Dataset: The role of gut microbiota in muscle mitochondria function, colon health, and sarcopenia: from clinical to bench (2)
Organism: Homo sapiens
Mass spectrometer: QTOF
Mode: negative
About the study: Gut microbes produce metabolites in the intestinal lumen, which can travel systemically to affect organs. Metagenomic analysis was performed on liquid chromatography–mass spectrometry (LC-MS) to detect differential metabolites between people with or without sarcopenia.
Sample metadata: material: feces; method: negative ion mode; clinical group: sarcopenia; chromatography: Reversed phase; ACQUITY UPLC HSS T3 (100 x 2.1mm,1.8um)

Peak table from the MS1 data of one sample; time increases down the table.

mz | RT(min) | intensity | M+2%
185.082 | 3.93 | 5.0e2 | -
349.941 | 3.93 | 4.2e2 | -
455.982 | 3.93 | 3.4e2 | -
106.043 | 3.94 | 9.6e2 | -
331.119 | 3.94 | 9.0e2 | -
210.041 | 3.94 | 7.5e2 | -
329.890 | 3.94 | 6.9e2 | -
385.908 | 3.94 | 4.9e2 | -
514.892 | 3.94 | 2.6e2 | -
287.150 | 3.95 | 8.0e2 | -
187.037 | 3.95 | 3.3e2 | -
381.200 | 3.95 | 2.8e2 | -
528.892 | 3.96 | 1.3e3 | -
530.889 | 3.96 | 1.2e3 | -
231.003 | 3.96 | 9.0e2 | -
337.175 | 3.96 | 8.9e2 | -
466.019 | 3.96 | 6.8e2 | -
187.007 | 3.96 | 4.3e2 | -
366.036 | 3.97 | 1.5e3 | -
413.036 | 3.97 | 1.1e3 | -
382.030 | 3.97 | 6.9e2 | -
367.042 | 3.97 | 6.9e2 | -
482.044 | 3.97 | 5.7e2 | -
179.999 | 3.97 | 4.1e2 | -
289.164 | 3.97 | 4.0e2 | -
124.077 | 3.97 | 3.7e2 | -
1036.991 | 3.98 | 3.1e2 | -
484.001 | 3.98 | 4.9e2 | -
279.171 | 3.99 | 1.4e3 | -
485.999 | 3.99 | 5.9e2 | -
215.129 | 3.99 | 5.4e2 | -
259.118 | 3.99 | 4.7e2 | -
350.087 | 3.99 | 4.4e2 | -
158.847 | 3.99 | 4.2e2 | -
317.113 | 3.99 | 3.8e2 | -
314.061 | 3.99 | 3.7e2 | -
480.238 | 4.00 | 1.2e3 | -
316.913 | 4.00 | 1.1e3 | -
421.127 | 4.00 | 1.0e3 | -
647.328 | 4.00 | 7.0e2 | -
343.122 | 4.00 | 5.6e2 | -
408.136 | 4.00 | 4.3e2 | -
185.082 | 4.00 | 4.3e2 | -
661.342 | 4.00 | 4.0e2 | -
318.909 | 4.01 | 1.2e3 | -
257.166 | 4.01 | 8.3e2 | -
238.074 | 4.01 | 6.1e2 | -
111.076 | 4.01 | 5.2e2 | -
298.946 | 4.01 | 4.6e2 | -
494.253 | 4.01 | 4.4e2 | -
241.048 | 4.01 | 4.3e2 | -
320.906 | 4.01 | 3.8e2 | -
376.924 | 4.01 | 3.5e2 | -
400.172 | 4.02 | 1.5e3 | -
373.153 | 4.02 | 1.5e3 | 43
353.171 | 4.02 | 9.0e2 | -
411.020 | 4.02 | 4.3e2 | -
317.151 | 4.02 | 3.6e2 | -
201.889 | 4.02 | 3.4e2 | -
485.275 | 4.03 | 1.4e3 | -
319.165 | 4.03 | 1.2e3 | -
553.173 | 4.03 | 1.2e3 | -
307.166 | 4.03 | 1.1e3 | -
137.025 | 4.03 | 8.6e2 | -
392.098 | 4.03 | 6.2e2 | -
435.144 | 4.03 | 5.8e2 | -
548.269 | 4.03 | 5.6e2 | -
271.154 | 4.03 | 5.5e2 | -
416.165 | 4.03 | 2.8e2 | -
93.035 | 4.03 | 6.1e2 | -
329.102 | 4.03 | 5.7e2 | -
213.113 | 4.03 | 4.9e2 | -
243.899 | 4.03 | 4.0e2 | -
351.191 | 4.04 | 4.4e2 | -
220.846 | 4.04 | 3.7e2 | -
275.148 | 4.05 | 3.3e2 | -
158.847 | 4.05 | 2.7e2 | -
405.021 | 4.05 | 2.5e2 | -
528.233 | 4.06 | 1.2e3 | -
263.059 | 4.06 | 8.0e2 | -
289.165 | 4.06 | 5.1e2 | -
193.816 | 4.06 | 3.5e2 | -
127.871 | 4.07 | 9.9e2 | -
405.109 | 4.07 | 7.9e2 | -
328.042 | 4.07 | 6.2e2 | -
160.040 | 4.07 | 4.4e2 | -
172.040 | 4.07 | 3.7e2 | -
125.874 | 4.08 | 1.5e3 | -
423.119 | 4.08 | 1.5e3 | -
174.056 | 4.08 | 1.4e3 | -
116.051 | 4.08 | 1.3e3 | -
349.119 | 4.08 | 1.2e3 | -
277.010 | 4.08 | 1.1e3 | -
236.056 | 4.08 | 1.1e3 | -
186.056 | 4.08 | 1.0e3 | -
421.103 | 4.08 | 1.0e3 | -
409.139 | 4.08 | 1.0e3 | -
407.124 | 4.08 | 8.9e2 | -
132.046 | 4.08 | 8.8e2 | -
265.046 | 4.08 | 8.6e2 | -
363.098 | 4.08 | 7.8e2 | -
190.051 | 4.08 | 7.6e2 | -
191.046 | 4.08 | 7.4e2 | -
218.046 | 4.08 | 6.1e2 | -
378.155 | 4.08 | 6.1e2 | -
437.097 | 4.08 | 6.0e2 | -
234.041 | 4.08 | 5.0e2 | -
439.113 | 4.08 | 4.5e2 | -
187.098 | 4.08 | 4.5e2 | -
273.162 | 4.08 | 4.1e2 | -
346.973 | 4.08 | 4.0e2 | -
364.908 | 4.08 | 3.7e2 | -
365.114 | 4.08 | 3.6e2 | -
145.087 | 4.08 | 3.5e2 | -
393.893 | 4.08 | 3.3e2 | -
130.066 | 4.08 | 1.2e3 | -
146.062 | 4.08 | 1.2e3 | -
142.066 | 4.08 | 8.9e2 | -
289.044 | 4.08 | 5.9e2 | -
407.180 | 4.08 | 5.2e2 | -
324.015 | 4.08 | 4.9e2 | -
347.104 | 4.08 | 3.8e2 | -
442.114 | 4.08 | 3.5e2 | -
484.099 | 4.08 | 3.1e2 | -
488.213 | 4.09 | 4.7e2 | -
262.025 | 4.09 | 4.6e2 | -
425.219 | 4.09 | 4.5e2 | -
433.128 | 4.09 | 4.4e2 | -
371.136 | 4.10 | 7.6e2 | -
398.156 | 4.11 | 1.3e3 | -
217.144 | 4.11 | 4.0e2 | -
339.155 | 4.12 | 9.0e2 | -
285.171 | 4.12 | 5.6e2 | -
199.097 | 4.13 | 1.4e3 | -
259.050 | 4.13 | 6.3e2 | -
183.064 | 4.13 | 4.9e2 | -
363.941 | 4.13 | 3.0e2 | -
259.145 | 4.13 | 1.5e3 | -
303.135 | 4.13 | 9.6e2 | -
173.082 | 4.13 | 9.2e2 | -
197.903 | 4.13 | 3.2e2 | -
514.892 | 4.13 | 3.1e2 | -
319.129 | 4.14 | 5.4e2 | -
227.129 | 4.14 | 3.6e2 | -
259.120 | 4.14 | 3.4e2 | -
672.175 | 4.15 | 1.1e3 | -
229.108 | 4.15 | 1.0e3 | -
645.157 | 4.15 | 8.4e2 | -
417.178 | 4.15 | 5.9e2 | -
258.818 | 4.15 | 2.5e2 | -
145.863 | 4.15 | 2.5e2 | -
491.227 | 4.16 | 1.0e3 | -
313.128 | 4.16 | 6.8e2 | -
170.885 | 4.16 | 2.9e2 | -
195.029 | 4.17 | 1.0e3 | -
363.238 | 4.17 | 6.6e2 | -
402.152 | 4.17 | 6.3e2 | -
281.247 | 4.17 | 2.5e2 | -
222.952 | 4.18 | 6.1e2 | -
185.082 | 4.18 | 5.1e2 | -
367.212 | 4.18 | 4.8e2 | -
158.847 | 4.18 | 4.3e2 | -
419.176 | 4.18 | 3.3e2 | -
403.102 | 4.18 | 1.4e3 | -
271.064 | 4.18 | 9.3e2 | -
333.138 | 4.18 | 5.5e2 | -
607.311 | 4.18 | 5.0e2 | -
168.887 | 4.18 | 4.6e2 | -
165.913 | 4.18 | 2.4e2 | -
259.816 | 4.19 | 1.2e3 | -
457.182 | 4.19 | 9.1e2 | -
455.167 | 4.19 | 7.8e2 | -
335.106 | 4.19 | 5.7e2 | -
359.149 | 4.19 | 5.1e2 | -
265.074 | 4.19 | 4.7e2 | -
473.177 | 4.19 | 4.0e2 | -
141.092 | 4.19 | 3.9e2 | -
256.821 | 4.19 | 3.7e2 | -
243.897 | 4.19 | 3.2e2 | -
333.181 | 4.19 | 3.2e2 | -
257.139 | 4.20 | 1.1e3 | -
299.128 | 4.20 | 7.7e2 | -
483.258 | 4.20 | 6.7e2 | -
166.866 | 4.20 | 2.6e2 | -
209.949 | 4.21 | 7.1e2 | -
245.139 | 4.22 | 1.3e3 | -
301.143 | 4.22 | 5.5e2 | -
262.994 | 4.22 | 4.7e2 | -
141.017 | 4.22 | 4.5e2 | -
217.850 | 4.22 | 3.6e2 | -
345.097 | 4.22 | 3.7e2 | -
201.025 | 4.22 | 3.3e2 | -
343.141 | 4.23 | 6.4e2 | -
370.161 | 4.24 | 5.2e2 | -
567.276 | 4.24 | 4.0e2 | -
610.138 | 4.25 | 1.2e3 | 49
570.251 | 4.25 | 1.1e3 | -
574.162 | 4.25 | 1.0e3 | -
971.555 | 4.25 | 8.9e2 | -
543.233 | 4.25 | 7.9e2 | -
605.224 | 4.25 | 7.4e2 | -
599.269 | 4.25 | 5.2e2 | -
646.115 | 4.25 | 5.1e2 | -
648.112 | 4.25 | 4.0e2 | -
368.050 | 4.25 | 3.5e2 | -
628.179 | 4.25 | 3.0e2 | -
491.130 | 4.26 | 7.3e2 | -
396.924 | 4.26 | 6.9e2 | -
287.058 | 4.26 | 5.6e2 | -
398.921 | 4.26 | 5.5e2 | -
432.900 | 4.26 | 4.5e2 | -
434.897 | 4.26 | 4.4e2 | -
287.149 | 4.26 | 4.1e2 | -
273.134 | 4.27 | 6.5e2 | -
183.064 | 4.27 | 6.3e2 | -
321.061 | 4.27 | 5.7e2 | -
249.079 | 4.27 | 5.6e2 | -
377.070 | 4.27 | 5.5e2 | -
229.108 | 4.27 | 3.2e2 | -
475.964 | 4.27 | 1.5e3 | -
477.961 | 4.27 | 1.2e3 | -
351.100 | 4.27 | 1.1e3 | -
439.987 | 4.27 | 1.0e3 | -
259.050 | 4.27 | 8.3e2 | -
289.905 | 4.27 | 7.1e2 | -
400.100 | 4.27 | 6.2e2 | -
149.009 | 4.27 | 5.6e2 | -
518.248 | 4.27 | 5.1e2 | -
479.959 | 4.27 | 4.2e2 | -
337.106 | 4.27 | 4.1e2 | -
262.024 | 4.27 | 4.0e2 | -
631.252 | 4.27 | 3.9e2 | -
241.123 | 4.28 | 1.3e3 | -
413.091 | 4.28 | 8.4e2 | -
441.985 | 4.28 | 6.2e2 | -
291.902 | 4.28 | 5.6e2 | -
277.009 | 4.28 | 5.4e2 | -
353.097 | 4.28 | 4.4e2 | -
481.242 | 4.28 | 3.8e2 | -
179.842 | 4.28 | 3.4e2 | -
113.989 | 4.28 | 3.1e2 | -
505.207 | 4.29 | 4.5e2 | -
448.209 | 4.29 | 3.1e2 | -
981.016 | 4.30 | 3.2e2 | -
237.124 | 4.31 | 6.6e2 | -
444.197 | 4.31 | 5.3e2 | -
516.234 | 4.31 | 4.0e2 | -
382.205 | 4.31 | 3.6e2 | -
417.179 | 4.31 | 3.6e2 | -
319.129 | 4.31 | 3.5e2 | -
733.273 | 4.32 | 6.9e2 | -
657.288 | 4.32 | 4.1e2 | -
665.316 | 4.32 | 7.4e2 | -
195.933 | 4.32 | 3.6e2 | -
164.066 | 4.33 | 7.3e2 | -
263.095 | 4.33 | 5.3e2 | -
120.075 | 4.33 | 5.1e2 | -
651.301 | 4.34 | 3.9e2 | -
257.133 | 4.34 | 2.7e2 | -
197.082 | 4.35 | 4.3e2 | -
447.141 | 4.35 | 3.9e2 | -
177.845 | 4.35 | 2.7e2 | -
197.903 | 4.35 | 2.4e2 | -
384.144 | 4.36 | 4.5e2 | -
370.160 | 4.36 | 4.1e2 | -
373.185 | 4.36 | 4.0e2 | -
265.074 | 4.37 | 1.1e3 | -
343.142 | 4.37 | 6.6e2 | -
436.124 | 4.37 | 6.1e2 | -
409.105 | 4.37 | 4.8e2 | -
158.847 | 4.37 | 4.0e2 | -
210.113 | 4.37 | 1.5e3 | -
85.030 | 4.37 | 7.4e2 | -
347.114 | 4.37 | 3.6e2 | -
526.264 | 4.37 | 3.6e2 | -
398.156 | 4.37 | 3.3e2 | -
259.145 | 4.38 | 1.2e3 | -
303.135 | 4.38 | 1.0e3 | -
425.948 | 4.38 | 5.9e2 | -
389.972 | 4.38 | 5.2e2 | -
336.164 | 4.38 | 5.1e2 | -
427.946 | 4.38 | 4.7e2 | -
371.137 | 4.38 | 4.5e2 | -
466.291 | 4.38 | 3.9e2 | -
231.159 | 4.39 | 6.3e2 | -
255.123 | 4.39 | 4.2e2 | -
233.139 | 4.40 | 2.9e2 | -
201.113 | 4.40 | 2.7e2 | -
349.936 | 4.41 | 1.3e3 | -
439.831 | 4.41 | 9.5e2 | -
479.263 | 4.41 | 8.2e2 | -
248.979 | 4.41 | 7.9e2 | -
273.169 | 4.41 | 6.9e2 | -
169.086 | 4.41 | 6.5e2 | -
417.179 | 4.41 | 6.5e2 | -
444.197 | 4.41 | 5.5e2 | -
323.975 | 4.41 | 4.9e2 | -
542.258 | 4.41 | 4.8e2 | -
520.232 | 4.41 | 3.1e2 | -
193.816 | 4.41 | 3.0e2 | -
141.092 | 4.41 | 2.2e2 | -
150.002 | 4.42 | 1.4e3 | -
347.938 | 4.42 | 1.4e3 | -
209.080 | 4.42 | 1.3e3 | -
406.207 | 4.42 | 1.1e3 | -
313.959 | 4.42 | 1.0e3 | -
441.828 | 4.42 | 9.8e2 | -
540.243 | 4.42 | 7.4e2 | -
288.041 | 4.42 | 7.3e2 | -
227.128 | 4.42 | 6.4e2 | -
370.003 | 4.42 | 5.5e2 | -
115.077 | 4.42 | 4.9e2 | -
345.155 | 4.42 | 4.4e2 | -
232.984 | 4.42 | 4.4e2 | -
539.296 | 4.42 | 3.8e2 | -
443.824 | 4.42 | 3.6e2 | -
269.139 | 4.42 | 3.2e2 | -
983.990 | 4.42 | 3.0e2 | -
581.226 | 4.42 | 1.2e3 | -
384.046 | 4.42 | 1.1e3 | -
173.082 | 4.42 | 1.0e3 | -
513.225 | 4.42 | 4.5e2 | -
631.189 | 4.42 | 3.4e2 | -
519.235 | 4.43 | 6.4e2 | -
289.163 | 4.43 | 4.6e2 | -
568.236 | 4.43 | 4.0e2 | -
419.178 | 4.43 | 4.0e2 | -
215.129 | 4.43 | 2.8e2 | -
689.375 | 4.44 | 1.4e3 | -
675.358 | 4.44 | 1.4e3 | -
498.017 | 4.44 | 1.0e3 | -
500.014 | 4.44 | 9.8e2 | -
667.286 | 4.44 | 6.1e2 | -
395.136 | 4.44 | 5.3e2 | -
435.146 | 4.44 | 3.8e2 | -
502.012 | 4.44 | 3.8e2 | -
409.148 | 4.44 | 3.4e2 | -
290.195 | 4.44 | 3.1e2 | -
241.123 | 4.45 | 1.4e3 | -
422.154 | 4.45 | 5.1e2 | -
681.300 | 4.45 | 4.8e2 | -
457.125 | 4.45 | 4.4e2 | -
449.159 | 4.46 | 1.2e3 | -
516.244 | 4.46 | 1.1e3 | -
392.098 | 4.46 | 9.8e2 | -
416.167 | 4.46 | 8.5e2 | -
422.072 | 4.46 | 7.9e2 | -
465.183 | 4.46 | 7.8e2 | -
442.113 | 4.46 | 7.2e2 | -
239.128 | 4.46 | 7.1e2 | -
489.226 | 4.46 | 6.9e2 | -
259.118 | 4.46 | 5.9e2 | -
417.119 | 4.46 | 5.4e2 | -
453.249 | 4.46 | 5.3e2 | -
495.257 | 4.46 | 5.2e2 | -
427.070 | 4.46 | 5.1e2 | -
955.968 | 4.46 | 3.8e2 | -
703.390 | 4.46 | 3.8e2 | -
478.055 | 4.46 | 3.0e2 | -
407.210 | 4.46 | 3.0e2 | -
333.181 | 4.47 | 1.1e3 | -
403.188 | 4.47 | 1.0e3 | -
514.027 | 4.47 | 7.5e2 | -
476.056 | 4.47 | 4.9e2 | -
124.077 | 4.47 | 4.3e2 | -
385.221 | 4.47 | 2.7e2 | -
353.171 | 4.47 | 1.3e3 | -
497.274 | 4.47 | 1.1e3 | -
512.032 | 4.47 | 6.8e2 | -
379.187 | 4.47 | 6.4e2 | -
544.238 | 4.47 | 5.8e2 | -
357.137 | 4.47 | 5.5e2 | -
390.168 | 4.47 | 4.8e2 | -
224.012 | 4.47 | 4.4e2 | -
99.009 | 4.47 | 4.0e2 | -
446.144 | 4.48 | 1.2e3 | -
220.115 | 4.48 | 7.2e2 | -
560.269 | 4.48 | 5.9e2 | -
385.151 | 4.48 | 5.4e2 | -
381.193 | 4.48 | 4.9e2 | -
368.051 | 4.48 | 4.8e2 | -
341.196 | 4.48 | 4.1e2 | -
243.898 | 4.48 | 2.6e2 | -
472.986 | 4.49 | 8.1e2 | -
313.072 | 4.49 | 5.2e2 | -
146.057 | 4.49 | 3.7e2 | -
556.238 | 4.50 | 1.3e3 | -
529.219 | 4.50 | 6.7e2 | -
672.322 | 4.50 | 4.5e2 | -
515.224 | 4.50 | 3.6e2 | -
347.242 | 4.50 | 3.2e2 | -
113.988 | 4.50 | 3.1e2 | -
233.138 | 4.50 | 2.7e2 | -
184.098 | 4.51 | 9.5e2 | -
241.144 | 4.51 | 9.0e2 | -
474.983 | 4.51 | 7.6e2 | -
231.123 | 4.51 | 5.4e2 | -
283.967 | 4.51 | 3.3e2 | -
500.239 | 4.52 | 4.3e2 | -
422.153 | 4.52 | 3.9e2 | -
